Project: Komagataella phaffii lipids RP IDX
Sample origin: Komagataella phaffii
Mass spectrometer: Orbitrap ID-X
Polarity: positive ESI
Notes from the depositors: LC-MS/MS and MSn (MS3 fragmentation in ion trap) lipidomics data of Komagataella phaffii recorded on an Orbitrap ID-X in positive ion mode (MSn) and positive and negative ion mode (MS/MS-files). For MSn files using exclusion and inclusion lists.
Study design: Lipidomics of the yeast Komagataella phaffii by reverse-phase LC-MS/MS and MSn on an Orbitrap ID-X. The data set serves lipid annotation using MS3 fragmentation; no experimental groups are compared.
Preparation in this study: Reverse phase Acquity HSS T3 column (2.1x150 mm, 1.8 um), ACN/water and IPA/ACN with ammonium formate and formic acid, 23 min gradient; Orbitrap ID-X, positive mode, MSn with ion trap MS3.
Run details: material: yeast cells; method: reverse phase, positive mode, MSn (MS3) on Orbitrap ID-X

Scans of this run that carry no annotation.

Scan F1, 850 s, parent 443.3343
mz:
85.065 93.069 118.922 132.936 165.125 177.139 184.986 203.033 209.198 219.054 233.118 267.096 315.143 324.359 427.272 427.651
RelativeIntensity:
4 6 4 9 9 5 12 18 9 6 8 6 100 7 66 18

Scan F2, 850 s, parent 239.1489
mz:
89.001 98.987 111.085 119.054 124.051 133.067 139.049 161.079 162.863 176.916 195.080 196.960 208.942 221.074
RelativeIntensity:
100 5 7 6 6 58 4 8 6 5 6 11 5 7

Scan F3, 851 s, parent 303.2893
mz:
106.029 111.134 113.155 117.105 118.943 147.097 169.208 196.966 200.210 227.145 231.178 235.065 243.003 244.881 258.111 261.036 276.217 285.261
RelativeIntensity:
11 7 26 7 8 7 16 9 7 100 9 14 26 7 7 7 7 52

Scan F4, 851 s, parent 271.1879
mz:
57.922 69.007 71.001 80.996 84.043 115.001 140.132 166.105 169.935 177.065 185.126 187.132 191.230 229.923 230.248 237.180 254.207 254.854
RelativeIntensity:
100 5 11 8 24 11 9 10 5 7 6 10 9 10 7 7 34 14

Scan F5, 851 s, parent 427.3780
mz:
85.049 101.122 109.133 111.011 128.857 146.944 203.073 206.191 223.023 300.885 359.077 385.429
RelativeIntensity:
89 14 29 66 28 69 100 21 16 36 13 33

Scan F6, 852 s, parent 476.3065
mz:
89.103 91.013 105.006 131.059 132.973 159.084 176.979 221.201 226.999 254.788 283.147 317.955 357.343 371.088 416.277 459.292
RelativeIntensity:
56 5 11 8 68 5 12 16 10 12 5 8 6 8 5 100

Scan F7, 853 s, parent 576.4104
mz:
86.985 89.072 120.994 133.117 177.088 195.159 233.150 253.053 277.144 305.214 321.019 359.245 371.097 371.714 437.233 447.183 531.428 559.512
RelativeIntensity:
15 50 12 89 9 12 18 10 34 8 9 29 19 20 11 23 8 100

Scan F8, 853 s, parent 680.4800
mz:
439.316 495.325 551.387 607.464 607.996 663.542
RelativeIntensity:
8 34 53 52 4 100

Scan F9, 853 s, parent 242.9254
mz:
70.971 97.032 106.998 127.066 132.914 137.012 151.047 155.876 158.877 160.989 166.054 174.847 177.907 183.194 189.919 201.934 219.999 226.030
RelativeIntensity:
15 31 100 13 31 16 19 18 17 14 21 14 67 15 26 22 15 41

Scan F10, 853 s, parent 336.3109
mz:
88.869 114.062 123.008 150.997 191.057 319.339 320.305
RelativeIntensity:
14 4 4 100 5 4 5

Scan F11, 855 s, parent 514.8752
mz:
87.947 133.947 158.809 175.011 226.917 242.751 269.202 311.075 315.893 325.403 351.325 379.082 444.039 455.497 469.446 504.294
RelativeIntensity:
5 6 26 28 11 100 9 15 6 7 7 13 5 15 4 8

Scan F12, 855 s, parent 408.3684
mz:
86.972 89.060 91.013 105.059 133.032 176.983 183.102 195.079 209.188 226.756 257.935 341.833 348.981 357.133 364.706 373.313 391.433
RelativeIntensity:
5 48 6 7 39 19 14 100 10 5 7 9 8 17 8 9 15
